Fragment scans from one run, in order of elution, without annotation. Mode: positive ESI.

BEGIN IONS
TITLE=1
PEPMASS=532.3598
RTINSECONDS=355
89.0560 10
90.0471 3
117.0891 2
119.0813 2
133.0838 8
162.1396 2
177.1105 4
189.0053 2
221.1378 3
249.1007 2
249.1703 3
253.9913 3
395.2270 3
417.2556 4
454.2606 3
473.2449 3
473.3106 6
474.3151 5
491.2975 3
513.3563 3
515.3446 3
532.3588 100
END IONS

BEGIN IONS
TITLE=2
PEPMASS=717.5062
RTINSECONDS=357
81.0271 21
99.0777 20
115.0730 28
117.0879 55
157.1011 18
175.1311 67
176.1308 22
185.1151 22
186.1227 100
215.1457 67
233.1737 23
244.1641 58
273.1883 79
302.2092 33
302.7120 19
387.2364 33
389.2499 28
447.2949 26
563.3717 26
621.4122 23
679.4591 27
713.9688 29
END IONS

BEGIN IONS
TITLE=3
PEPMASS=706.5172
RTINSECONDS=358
87.0411 25
99.0767 12
101.0911 20
108.0821 35
115.0720 23
117.0883 74
118.0908 10
137.1038 49
157.1203 12
166.1255 21
175.1318 100
176.1359 15
204.1529 46
233.1764 82
262.1926 22
291.2177 40
349.2610 17
365.1360 36
702.9499 25
703.4538 25
703.5259 18
704.5149 11
END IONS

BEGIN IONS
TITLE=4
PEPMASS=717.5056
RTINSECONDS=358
81.0260 35
99.0790 33
101.0932 26
115.0720 41
117.0872 69
157.1016 35
157.1169 24
175.1330 41
185.1140 51
186.1223 100
215.1426 92
233.1727 29
243.1586 39
244.1660 48
273.1888 46
302.2071 34
331.2245 25
389.2527 27
505.3386 28
621.4212 23
713.9739 87
714.4739 31
END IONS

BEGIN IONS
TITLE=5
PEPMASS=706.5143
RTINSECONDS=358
99.0795 21
108.0815 35
115.0739 24
117.0878 42
137.1047 13
157.1209 19
166.1241 13
173.1152 12
175.1312 53
176.1363 12
204.1543 32
233.1750 39
234.1742 12
262.1951 13
291.2220 12
365.1371 100
366.1444 33
367.2686 15
702.9528 28
703.4561 13
703.5087 31
704.5272 16
END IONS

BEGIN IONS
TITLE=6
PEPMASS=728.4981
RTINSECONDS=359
81.0260 4
101.0916 2
108.0826 3
117.0885 4
166.1270 3
175.1318 5
186.1240 3
195.1488 2
196.1428 2
215.1503 2
260.1921 2
337.1016 2
447.2887 2
563.3802 2
717.4998 2
724.9724 6
725.4706 5
726.0198 5
726.4971 3
726.5274 3
726.9915 3
728.4976 100
END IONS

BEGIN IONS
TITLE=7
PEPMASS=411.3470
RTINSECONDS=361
121.0996 1
133.0962 1
147.1140 2
159.1138 4
161.1294 2
173.1302 1
175.1053 1
175.1491 2
177.1260 1
187.1510 1
191.1451 1
199.1487 1
201.1632 1
213.1707 1
227.1807 1
233.2256 1
241.1938 1
255.2124 1
261.2591 1
395.3688 11
396.3716 3
411.3470 100
END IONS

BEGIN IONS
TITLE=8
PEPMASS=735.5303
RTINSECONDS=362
87.0400 17
108.0831 22
117.0870 14
137.1031 13
137.1219 8
145.1134 9
157.1196 12
175.1292 23
204.1521 20
233.1753 28
248.1674 8
262.2018 21
291.7223 9
292.2228 8
325.2201 11
337.1034 20
447.2846 12
467.3008 8
525.3498 8
554.3688 13
733.4696 10
733.5446 100
END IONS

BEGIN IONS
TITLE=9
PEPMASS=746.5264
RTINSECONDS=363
117.0873 26
157.1187 11
175.1320 21
185.1177 12
186.1237 48
215.1455 38
233.1737 25
244.1679 39
273.1858 20
302.2075 14
331.2285 12
389.2541 23
390.2493 12
447.2937 31
505.3350 24
622.4288 11
679.4620 12
743.5089 11
743.5459 17
744.5522 18
744.8384 100
746.5255 15
END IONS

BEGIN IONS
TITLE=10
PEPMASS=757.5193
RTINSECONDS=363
87.0342 2
117.0893 3
175.1341 3
215.1405 3
217.1033 2
244.1623 2
302.1989 2
365.1347 2
429.2828 3
445.2351 4
447.3063 2
564.3896 2
678.4724 2
679.4691 2
733.1683 2
753.9793 2
754.5315 2
755.0436 3
755.1929 2
755.4913 3
755.5591 4
757.5148 100
END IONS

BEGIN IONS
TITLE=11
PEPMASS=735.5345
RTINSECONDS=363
99.0770 29
101.0906 30
108.0823 41
117.0886 40
137.1054 36
157.1211 13
166.1252 37
175.1309 100
176.1370 26
186.1253 19
195.1430 13
204.1524 72
231.1586 18
233.1725 59
291.2210 25
347.2502 11
438.2871 13
467.3103 14
496.3355 13
525.3491 17
641.4378 14
733.5574 47
END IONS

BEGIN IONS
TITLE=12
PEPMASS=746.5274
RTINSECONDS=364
101.0946 24
117.0877 75
157.1039 25
175.1291 55
186.1222 100
214.1360 29
215.1422 85
233.1750 56
244.1659 60
273.1869 67
302.2063 47
302.7096 40
331.2281 38
389.2516 42
447.2914 60
505.3313 26
506.3344 25
563.3798 56
621.4114 25
679.4607 26
737.4954 28
744.8408 92
END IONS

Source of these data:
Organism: Homo sapiens
Acquired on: maXis
Material: skin
Clinical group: healthy
Dataset: DrugMetabolism
Tags: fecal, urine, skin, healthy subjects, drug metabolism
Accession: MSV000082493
